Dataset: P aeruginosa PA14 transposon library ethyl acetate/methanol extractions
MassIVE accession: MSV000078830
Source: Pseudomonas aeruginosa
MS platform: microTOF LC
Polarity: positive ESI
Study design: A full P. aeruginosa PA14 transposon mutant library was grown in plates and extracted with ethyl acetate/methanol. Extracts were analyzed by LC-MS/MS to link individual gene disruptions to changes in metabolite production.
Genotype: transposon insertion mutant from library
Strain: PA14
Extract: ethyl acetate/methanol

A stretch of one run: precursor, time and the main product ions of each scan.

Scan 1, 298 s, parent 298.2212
102.059 : 4 / 142.061 : 6 / 145.050 : 5 / 159.065 : 100 / 160.073 : 10 / 161.041 : 5 / 162.056 : 3 / 168.079 : 6 / 170.086 : 5 / 172.076 : 64 / 173.083 : 9 / 177.056 : 4 / 184.076 : 97 / 185.084 : 36 / 186.092 : 24 / 187.095 : 4 / 188.069 : 4 / 192.068 : 3 / 194.105 : 3 / 196.076 : 6 / 197.080 : 11 / 198.089 : 16 / 199.103 : 5 / 200.096 : 5 / 208.132 : 3 / 210.090 : 16 / 211.088 : 5 / 212.104 : 5 / 240.136 : 4 / 253.097 : 6 / 256.128 : 6 / 268.192 : 5 / 281.260 : 4 / 285.821 : 6 / 286.015 : 5 / 296.201 : 21

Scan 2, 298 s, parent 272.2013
79.058 : 6 / 130.072 : 6 / 147.072 : 7 / 154.057 : 5 / 159.065 : 43 / 160.072 : 6 / 168.105 : 6 / 172.077 : 15 / 175.064 : 8 / 182.060 : 6 / 184.077 : 40 / 185.083 : 9 / 186.056 : 7 / 198.094 : 7 / 202.082 : 7 / 216.096 : 10 / 270.184 : 20 / 270.263 : 5 / 272.201 : 100

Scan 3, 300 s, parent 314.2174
132.077 : 4 / 146.061 : 38 / 147.065 : 12 / 148.070 : 6 / 158.057 : 10 / 159.069 : 37 / 160.079 : 9 / 161.079 : 4 / 162.053 : 10 / 172.077 : 15 / 174.055 : 31 / 175.064 : 100 / 176.066 : 21 / 184.077 : 15 / 185.088 : 6 / 186.059 : 17 / 187.063 : 4 / 188.070 : 75 / 189.077 : 36 / 190.078 : 5 / 192.062 : 5 / 198.091 : 12 / 199.093 : 6 / 202.087 : 17 / 203.090 : 4 / 212.104 : 4 / 214.117 : 4 / 216.111 : 3 / 227.092 : 4 / 245.105 : 5 / 254.151 : 8 / 258.227 : 3 / 263.120 : 4 / 296.197 : 5 / 298.218 : 5 / 312.227 : 32

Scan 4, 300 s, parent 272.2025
130.072 : 6 / 132.035 : 6 / 147.070 : 8 / 156.081 : 7 / 159.067 : 28 / 160.072 : 6 / 172.076 : 34 / 173.089 : 6 / 174.054 : 7 / 175.066 : 15 / 184.073 : 25 / 185.078 : 11 / 186.085 : 8 / 188.072 : 11 / 199.056 : 8 / 201.111 : 8 / 204.060 : 6 / 230.119 : 6 / 270.187 : 30 / 272.199 : 100

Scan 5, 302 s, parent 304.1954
91.059 : 8 / 106.031 : 12 / 145.947 : 11 / 146.062 : 12 / 160.071 : 5 / 163.085 : 8 / 174.055 : 24 / 175.062 : 71 / 176.068 : 34 / 177.072 : 10 / 178.049 : 25 / 186.044 : 8 / 188.071 : 21 / 200.067 : 9 / 202.101 : 12 / 203.086 : 16 / 212.230 : 11 / 213.229 : 10 / 214.083 : 10 / 216.105 : 12 / 228.140 : 10 / 231.067 : 7 / 270.147 : 9 / 301.235 : 53 / 302.216 : 100 / 304.197 : 17

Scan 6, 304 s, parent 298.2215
81.071 : 3 / 130.071 : 5 / 144.081 : 3 / 145.047 : 4 / 146.101 : 4 / 158.054 : 5 / 159.067 : 100 / 160.074 : 9 / 168.081 : 26 / 170.061 : 3 / 172.074 : 59 / 173.083 : 14 / 180.079 : 3 / 184.076 : 89 / 185.084 : 61 / 186.095 : 30 / 187.114 : 3 / 188.068 : 4 / 198.092 : 16 / 199.094 : 7 / 200.138 : 3 / 211.093 : 4 / 228.140 : 4

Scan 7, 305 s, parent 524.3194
85.020 : 12 / 153.117 : 12 / 161.008 : 13 / 169.048 : 24 / 171.138 : 13 / 188.069 : 13 / 211.125 : 47 / 229.133 : 7 / 244.133 : 13 / 245.030 : 13 / 245.103 : 14 / 263.115 : 11 / 299.101 : 10 / 305.202 : 8 / 323.164 : 8 / 337.123 : 11 / 357.194 : 62 / 358.200 : 8 / 381.261 : 100 / 381.840 : 8 / 382.260 : 14 / 395.254 : 7 / 416.232 : 11 / 433.256 : 10 / 434.252 : 8

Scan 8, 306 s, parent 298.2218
159.068 : 84 / 160.075 : 14 / 168.081 : 11 / 172.076 : 64 / 173.081 : 11 / 183.076 : 6 / 184.076 : 100 / 185.083 : 75 / 186.090 : 24 / 187.094 : 3 / 198.089 : 18 / 199.096 : 5

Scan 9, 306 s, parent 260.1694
119.069 : 5 / 131.069 : 6 / 146.062 : 12 / 147.069 : 4 / 159.073 : 6 / 173.075 : 5 / 175.061 : 78 / 176.065 : 13 / 177.081 : 4 / 185.117 : 4 / 186.055 : 5 / 188.072 : 12 / 190.088 : 6 / 202.079 : 5 / 244.123 : 5 / 258.131 : 5 / 260.166 : 100

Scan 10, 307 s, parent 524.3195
110.977 : 11 / 111.031 : 14 / 147.065 : 9 / 153.124 : 9 / 169.032 : 10 / 187.055 : 14 / 211.128 : 47 / 225.022 : 10 / 241.144 : 10 / 245.109 : 12 / 251.144 : 8 / 281.152 : 14 / 283.144 : 9 / 328.930 : 11 / 329.153 : 12 / 357.185 : 100 / 358.207 : 11 / 379.248 : 10 / 381.265 : 56 / 382.260 : 9 / 391.159 : 11 / 465.257 : 11 / 479.316 : 8

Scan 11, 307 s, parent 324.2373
83.983 : 29 / 85.026 : 22 / 87.030 : 23 / 118.999 : 19 / 140.992 : 16 / 159.069 : 15 / 160.075 : 27 / 172.073 : 100 / 173.070 : 26 / 178.037 : 29 / 184.078 : 78 / 186.055 : 21 / 187.100 : 20 / 190.030 : 41 / 191.031 : 56 / 192.067 : 23 / 198.095 : 21 / 199.099 : 20 / 210.094 : 20 / 237.083 : 28 / 242.155 : 32 / 245.109 : 17 / 300.057 : 24

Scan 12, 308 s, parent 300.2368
159.069 : 24 / 160.072 : 3 / 168.081 : 4 / 172.076 : 14 / 173.081 : 3 / 184.077 : 25 / 185.084 : 14 / 186.089 : 6 / 298.218 : 62 / 300.233 : 100

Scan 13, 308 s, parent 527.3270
85.026 : 4 / 169.049 : 6 / 172.070 : 4 / 186.021 : 3 / 187.060 : 6 / 195.020 : 4 / 199.100 : 5 / 203.096 : 4 / 211.129 : 49 / 227.102 : 4 / 229.139 : 3 / 263.115 : 3 / 271.154 : 3 / 281.078 : 4 / 282.137 : 4 / 286.177 : 3 / 300.223 : 4 / 305.147 : 3 / 313.115 : 4 / 316.258 : 4 / 349.258 : 4 / 357.185 : 54 / 358.194 : 15 / 373.156 : 4 / 381.262 : 63 / 382.266 : 19 / 383.258 : 7 / 391.162 : 4 / 399.222 : 4 / 415.063 : 3 / 416.233 : 4 / 433.249 : 5 / 451.204 : 4 / 453.075 : 4 / 525.297 : 4 / 527.320 : 100

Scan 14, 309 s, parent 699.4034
169.032 : 11 / 179.148 : 9 / 197.127 : 7 / 199.172 : 8 / 211.130 : 25 / 212.136 : 7 / 229.143 : 9 / 300.245 : 7 / 315.104 : 100 / 315.685 : 4 / 316.095 : 10 / 328.145 : 6 / 333.113 : 18 / 358.184 : 10 / 391.227 : 13 / 407.276 : 57 / 408.268 : 14 / 409.289 : 16 / 410.285 : 6 / 415.245 : 11 / 503.235 : 56 / 505.260 : 6 / 520.219 : 6 / 531.283 : 8 / 537.199 : 6 / 553.333 : 33 / 554.344 : 10 / 555.350 : 9

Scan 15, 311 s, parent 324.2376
128.052 : 7 / 137.010 : 7 / 146.032 : 5 / 150.964 : 4 / 159.070 : 17 / 160.070 : 13 / 171.052 : 5 / 172.069 : 34 / 173.083 : 6 / 174.083 : 12 / 182.093 : 9 / 183.061 : 16 / 184.075 : 24 / 185.083 : 17 / 188.061 : 6 / 190.031 : 15 / 191.036 : 11 / 197.029 : 5 / 198.094 : 31 / 199.100 : 12 / 200.109 : 5 / 212.151 : 5 / 214.115 : 4 / 215.123 : 4 / 229.162 : 5 / 237.006 : 5 / 322.215 : 4 / 324.234 : 100

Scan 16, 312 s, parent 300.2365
159.068 : 33 / 160.070 : 3 / 168.078 : 2 / 172.076 : 16 / 173.083 : 3 / 174.092 : 2 / 175.059 : 2 / 183.069 : 2 / 184.076 : 11 / 185.084 : 8 / 186.080 : 2 / 187.092 : 1 / 194.176 : 1 / 198.089 : 2 / 223.153 : 1 / 298.217 : 33 / 300.233 : 100

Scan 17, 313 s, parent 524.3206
97.067 : 6 / 129.056 : 5 / 134.995 : 5 / 140.993 : 5 / 153.127 : 13 / 154.128 : 8 / 171.135 : 13 / 183.094 : 5 / 183.993 : 5 / 185.017 : 10 / 187.057 : 13 / 196.108 : 6 / 204.033 : 5 / 209.080 : 7 / 211.131 : 77 / 221.025 : 6 / 239.120 : 4 / 251.074 : 5 / 271.124 : 5 / 281.154 : 5 / 287.118 : 10 / 289.137 : 5 / 300.235 : 7 / 305.123 : 19 / 306.117 : 7 / 323.136 : 5 / 329.123 : 6 / 331.163 : 6 / 347.134 : 5 / 357.188 : 63 / 381.261 : 100 / 382.254 : 7 / 409.189 : 5 / 422.984 : 5 / 433.249 : 7 / 521.894 : 5

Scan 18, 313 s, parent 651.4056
85.032 : 16 / 111.044 : 6 / 135.118 : 38 / 147.112 : 7 / 153.045 : 17 / 153.128 : 66 / 171.069 : 7 / 171.137 : 100 / 172.154 : 8 / 183.060 : 10 / 189.146 : 7 / 195.065 : 8 / 203.078 : 6 / 211.104 : 6 / 219.124 : 7 / 239.091 : 10 / 275.127 : 8 / 289.205 : 6 / 293.121 : 17 / 340.264 : 6 / 649.445 : 12

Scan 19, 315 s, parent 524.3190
87.042 : 4 / 103.974 : 5 / 129.056 : 4 / 135.121 : 8 / 153.128 : 21 / 154.136 : 10 / 161.025 : 5 / 167.008 : 6 / 171.134 : 5 / 187.057 : 9 / 195.118 : 6 / 203.101 : 4 / 211.131 : 77 / 221.100 : 5 / 245.040 : 4 / 261.172 : 5 / 263.043 : 13 / 263.089 : 4 / 263.122 : 13 / 299.129 : 5 / 305.136 : 10 / 307.132 : 4 / 313.113 : 4 / 323.142 : 4 / 355.163 : 5 / 357.189 : 68 / 358.189 : 4 / 369.202 : 5 / 373.210 : 5 / 381.263 : 100 / 382.263 : 10 / 392.207 : 4 / 392.422 : 4 / 409.179 : 4 / 415.248 : 4 / 434.249 : 5

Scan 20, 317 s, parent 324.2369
102.911 : 2 / 120.049 : 2 / 144.082 : 2 / 146.024 : 3 / 158.062 : 2 / 159.069 : 25 / 160.078 : 10 / 168.079 : 3 / 172.078 : 51 / 173.083 : 5 / 174.049 : 2 / 182.098 : 4 / 183.068 : 5 / 184.076 : 21 / 185.082 : 19 / 186.090 : 10 / 186.900 : 3 / 190.032 : 8 / 191.026 : 3 / 192.023 : 2 / 198.092 : 19 / 199.096 : 6 / 200.104 : 3 / 209.144 : 2 / 210.095 : 2 / 211.094 : 4 / 212.104 : 2 / 213.117 : 2 / 214.123 : 2 / 225.060 : 2 / 229.143 : 2 / 254.153 : 3 / 266.160 : 2 / 296.211 : 2 / 311.245 : 2 / 324.233 : 100

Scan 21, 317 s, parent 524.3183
107.071 : 8 / 153.125 : 5 / 165.168 : 6 / 169.046 : 11 / 171.141 : 8 / 187.065 : 6 / 191.026 : 7 / 203.023 : 10 / 211.133 : 49 / 221.034 : 6 / 225.032 : 7 / 229.173 : 6 / 245.024 : 8 / 245.103 : 7 / 253.767 : 6 / 269.108 : 6 / 288.081 : 7 / 299.130 : 6 / 305.127 : 11 / 307.129 : 7 / 316.212 : 8 / 317.125 : 6 / 318.138 : 6 / 347.140 : 6 / 357.188 : 78 / 358.192 : 10 / 381.260 : 100 / 382.275 : 7 / 391.841 : 7 / 398.238 : 6 / 409.171 : 11 / 410.182 : 7 / 412.211 : 7 / 415.244 : 7 / 426.767 : 8 / 490.786 : 6

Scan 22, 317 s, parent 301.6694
70.070 : 49 / 91.059 : 29 / 158.062 : 23 / 159.067 : 39 / 169.090 : 35 / 172.076 : 100 / 173.083 : 23 / 174.048 : 35 / 175.057 : 75 / 176.073 : 39 / 185.074 : 27 / 186.055 : 29 / 203.095 : 27 / 207.048 : 24 / 219.076 : 31 / 298.216 : 32 / 299.226 : 69 / 299.351 : 25 / 300.079 : 23

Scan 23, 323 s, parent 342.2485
117.061 : 22 / 128.983 : 19 / 159.068 : 100 / 160.071 : 33 / 162.061 : 17 / 172.080 : 38 / 173.081 : 13 / 175.062 : 46 / 183.064 : 13 / 184.074 : 15 / 185.079 : 15 / 186.071 : 19 / 188.067 : 28 / 197.082 : 15 / 198.085 : 19 / 201.084 : 32 / 209.089 : 17 / 210.095 : 19 / 212.104 : 15 / 214.108 : 36 / 217.100 : 15 / 223.009 : 14 / 223.095 : 14 / 224.105 : 17 / 228.137 : 25 / 230.118 : 21 / 239.119 : 25 / 242.244 : 17 / 283.176 : 23 / 284.218 : 17 / 299.218 : 17 / 323.348 : 24 / 324.219 : 25 / 325.241 : 21 / 326.311 : 16 / 340.230 : 41

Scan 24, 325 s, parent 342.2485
130.086 : 4 / 134.056 : 4 / 144.089 : 5 / 145.051 : 5 / 158.062 : 10 / 159.067 : 27 / 162.053 : 8 / 172.079 : 20 / 173.084 : 12 / 175.068 : 3 / 176.073 : 9 / 185.074 : 4 / 186.081 : 8 / 187.069 : 5 / 188.072 : 4 / 196.072 : 4 / 198.100 : 5 / 200.102 : 11 / 210.104 : 4 / 211.149 : 6 / 212.104 : 4 / 213.089 : 4 / 216.100 : 4 / 226.123 : 8 / 228.140 : 4 / 230.128 : 6 / 238.125 : 4 / 239.139 : 4 / 240.132 : 4 / 244.129 : 11 / 271.185 : 5 / 280.170 : 4 / 324.230 : 4 / 325.226 : 5 / 340.235 : 6 / 342.244 : 100

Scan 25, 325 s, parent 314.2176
85.029 : 10 / 128.044 : 12 / 146.070 : 12 / 147.068 : 22 / 154.072 : 14 / 155.079 : 12 / 158.054 : 13 / 162.069 : 13 / 163.061 : 13 / 170.061 : 9 / 174.055 : 14 / 175.061 : 100 / 176.074 : 30 / 177.072 : 11 / 185.087 : 11 / 186.065 : 20 / 186.151 : 10 / 188.069 : 60 / 189.069 : 14 / 199.109 : 14 / 200.073 : 11 / 202.085 : 9 / 209.085 : 12 / 214.095 : 10 / 226.082 : 24 / 240.136 : 10 / 258.162 : 10 / 263.114 : 31 / 269.080 : 9 / 312.206 : 16 / 314.213 : 97

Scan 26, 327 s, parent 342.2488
113.068 : 17 / 120.045 : 23 / 136.935 : 25 / 155.126 : 23 / 159.066 : 100 / 160.063 : 27 / 162.045 : 17 / 172.075 : 43 / 173.080 : 33 / 174.066 : 21 / 175.059 : 97 / 176.070 : 35 / 184.082 : 34 / 189.075 : 29 / 198.097 : 46 / 199.079 : 26 / 200.109 : 50 / 201.084 : 21 / 202.088 : 17 / 214.125 : 18 / 215.132 : 23 / 240.135 : 39 / 244.126 : 16 / 254.158 : 25 / 269.163 : 30 / 297.210 : 27 / 324.229 : 46 / 325.244 : 19 / 326.230 : 20 / 326.311 : 17 / 340.221 : 55

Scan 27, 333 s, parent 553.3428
99.081 : 4 / 153.126 : 15 / 169.049 : 6 / 172.079 : 4 / 187.056 : 11 / 203.114 : 4 / 211.130 : 83 / 212.136 : 5 / 230.199 : 5 / 239.159 : 6 / 244.127 : 6 / 263.050 : 4 / 270.190 : 7 / 272.153 : 4 / 286.199 : 4 / 290.181 : 4 / 329.116 : 5 / 335.145 : 4 / 357.187 : 70 / 358.180 : 14 / 383.196 : 4 / 391.161 : 5 / 392.170 : 4 / 405.132 : 3 / 407.276 : 52 / 408.296 : 5 / 409.288 : 17 / 410.298 : 4 / 411.216 : 4 / 433.085 : 5 / 435.223 : 5 / 509.100 : 4 / 539.439 : 4 / 551.359 : 4 / 553.338 : 100

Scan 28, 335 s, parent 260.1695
132.049 : 13 / 147.067 : 43 / 158.062 : 7 / 159.071 : 19 / 161.049 : 8 / 162.062 : 10 / 173.072 : 16 / 174.049 : 10 / 175.062 : 100 / 176.068 : 8 / 186.090 : 9 / 187.065 : 7 / 188.073 : 18 / 209.071 : 9 / 258.146 : 10

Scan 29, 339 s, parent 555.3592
186.090 : 14 / 211.133 : 49 / 212.132 : 18 / 229.156 : 10 / 237.148 : 9 / 239.164 : 14 / 240.155 : 19 / 244.123 : 13 / 263.060 : 13 / 268.171 : 16 / 269.122 : 13 / 272.205 : 9 / 282.190 : 9 / 287.127 : 10 / 309.148 : 10 / 313.088 : 11 / 314.108 : 10 / 325.115 : 9 / 340.192 : 10 / 357.187 : 85 / 358.191 : 25 / 367.146 : 11 / 385.214 : 42 / 386.208 : 16 / 407.282 : 20 / 409.291 : 100 / 410.299 : 25 / 425.241 : 11 / 437.227 : 12 / 438.219 : 11 / 457.153 : 11 / 466.261 : 14 / 507.288 : 10 / 535.339 : 19 / 552.349 : 10 / 553.329 : 38

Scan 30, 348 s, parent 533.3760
79.058 : 7 / 83.086 : 4 / 85.038 : 8 / 95.087 : 7 / 97.093 : 7 / 107.089 : 13 / 108.089 : 8 / 109.102 : 7 / 110.106 : 5 / 111.038 : 8 / 111.118 : 11 / 115.070 : 6 / 123.116 : 6 / 125.097 : 9 / 129.088 : 6 / 134.995 : 6 / 135.120 : 23 / 136.120 : 9 / 153.129 : 83 / 154.130 : 18 / 163.151 : 72 / 164.154 : 5 / 171.141 : 35 / 172.147 : 6 / 173.142 : 4 / 181.159 : 100 / 182.163 : 12 / 199.167 : 60 / 200.168 : 6 / 217.175 : 7 / 273.121 : 6 / 278.190 : 6 / 344.722 : 5 / 360.134 : 5 / 415.466 : 6 / 441.736 : 7

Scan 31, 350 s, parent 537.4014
97.067 : 30 / 111.118 : 25 / 135.118 : 26 / 136.123 : 28 / 153.125 : 100 / 154.131 : 32 / 155.135 : 18 / 163.155 : 54 / 164.153 : 37 / 171.139 : 26 / 172.142 : 24 / 181.159 : 94 / 182.162 : 43 / 183.172 : 20 / 199.168 : 38 / 200.167 : 45 / 201.174 : 23 / 263.102 : 19 / 340.346 : 21

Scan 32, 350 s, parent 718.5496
95.089 : 17 / 111.125 : 10 / 136.079 : 9 / 163.151 : 6 / 173.016 : 15 / 239.242 : 31 / 240.245 : 6 / 265.249 : 28 / 266.248 : 7 / 282.275 : 10 / 283.321 : 10 / 308.301 : 8 / 310.312 : 8 / 313.269 : 9 / 339.285 : 12 / 407.283 : 7 / 435.077 : 10 / 454.297 : 9 / 577.518 : 100 / 578.516 : 31 / 578.747 : 5 / 579.531 : 11 / 580.519 : 6

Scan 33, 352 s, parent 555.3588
95.093 : 5 / 169.047 : 11 / 184.149 : 16 / 187.057 : 17 / 188.060 : 6 / 211.131 : 21 / 212.132 : 5 / 239.160 : 18 / 242.145 : 7 / 244.133 : 5 / 254.163 : 8 / 258.131 : 4 / 281.976 : 4 / 286.183 : 6 / 287.180 : 5 / 292.105 : 4 / 313.091 : 5 / 337.060 : 6 / 353.259 : 6 / 357.192 : 47 / 358.203 : 4 / 385.226 : 10 / 409.290 : 48 / 410.283 : 9 / 425.253 : 5 / 483.330 : 5 / 495.300 : 4 / 535.315 : 6 / 552.394 : 6 / 553.333 : 9 / 555.351 : 100

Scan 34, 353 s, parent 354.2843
159.070 : 47 / 160.063 : 40 / 170.152 : 30 / 172.074 : 100 / 186.073 : 25 / 186.142 : 33 / 187.100 : 40 / 200.109 : 36 / 226.123 : 34 / 237.054 : 29 / 245.080 : 25 / 285.207 : 24 / 289.117 : 25

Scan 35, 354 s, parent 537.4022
139.106 : 66 / 152.085 : 100 / 183.163 : 84 / 186.062 : 75 / 216.987 : 78 / 261.161 : 66 / 459.336 : 72 / 497.260 : 84 / 533.399 : 59

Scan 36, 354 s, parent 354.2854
81.077 : 7 / 83.080 : 7 / 100.111 : 7 / 107.084 : 11 / 159.070 : 16 / 163.142 : 6 / 170.178 : 8 / 172.075 : 25 / 173.085 : 18 / 181.158 : 14 / 184.082 : 4 / 214.123 : 7 / 215.122 : 6 / 239.129 : 7 / 264.914 : 6 / 282.180 : 9 / 296.314 : 9 / 303.312 : 6 / 321.310 : 9 / 334.258 : 9 / 352.257 : 13 / 354.284 : 100

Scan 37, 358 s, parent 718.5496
81.077 : 4 / 83.085 : 7 / 97.105 : 6 / 110.112 : 6 / 121.104 : 13 / 163.150 : 4 / 239.260 : 5 / 247.250 : 5 / 257.251 : 6 / 265.254 : 5 / 266.264 : 6 / 282.280 : 10 / 308.292 : 10 / 314.266 : 4 / 339.285 : 12 / 408.879 : 6 / 418.263 : 4 / 575.518 : 13 / 576.486 : 5 / 577.516 : 100 / 578.520 : 65 / 579.536 : 9 / 715.477 : 4

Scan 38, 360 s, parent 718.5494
70.075 : 7 / 83.086 : 7 / 95.089 : 14 / 149.145 : 4 / 164.007 : 4 / 165.168 : 4 / 167.148 : 4 / 177.166 : 4 / 211.242 : 4 / 237.222 : 5 / 239.234 : 14 / 247.241 : 4 / 249.259 : 4 / 265.250 : 15 / 267.264 : 5 / 281.271 : 4 / 282.284 : 8 / 300.201 : 5 / 306.273 : 6 / 311.201 : 4 / 313.270 : 8 / 339.292 : 19 / 537.383 : 6 / 575.503 : 9 / 576.514 : 6 / 577.520 : 100 / 578.524 : 30 / 579.521 : 14 / 611.342 : 6

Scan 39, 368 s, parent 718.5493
83.086 : 5 / 109.105 : 15 / 120.969 : 4 / 149.137 : 5 / 151.152 : 4 / 152.156 : 3 / 153.054 : 3 / 198.050 : 4 / 239.240 : 9 / 247.245 : 4 / 265.257 : 10 / 266.250 : 6 / 270.871 : 4 / 282.279 : 11 / 283.284 : 5 / 295.263 : 4 / 308.301 : 8 / 313.279 : 4 / 314.266 : 3 / 321.281 : 4 / 324.116 : 4 / 324.377 : 6 / 339.279 : 4 / 340.299 : 4 / 419.060 : 6 / 575.483 : 3 / 576.500 : 4 / 577.519 : 100 / 578.186 : 3 / 578.522 : 41 / 579.528 : 8 / 580.534 : 3 / 587.003 : 4 / 621.262 : 4 / 630.191 : 4 / 694.577 : 4

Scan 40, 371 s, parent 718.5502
79.058 : 4 / 83.090 : 4 / 109.098 : 4 / 123.116 : 3 / 165.162 : 6 / 239.236 : 4 / 265.258 : 12 / 282.277 : 10 / 308.306 : 4 / 313.280 : 6 / 314.283 : 5 / 321.287 : 4 / 339.292 : 14 / 545.702 : 3 / 577.518 : 100 / 578.526 : 32 / 579.518 : 5
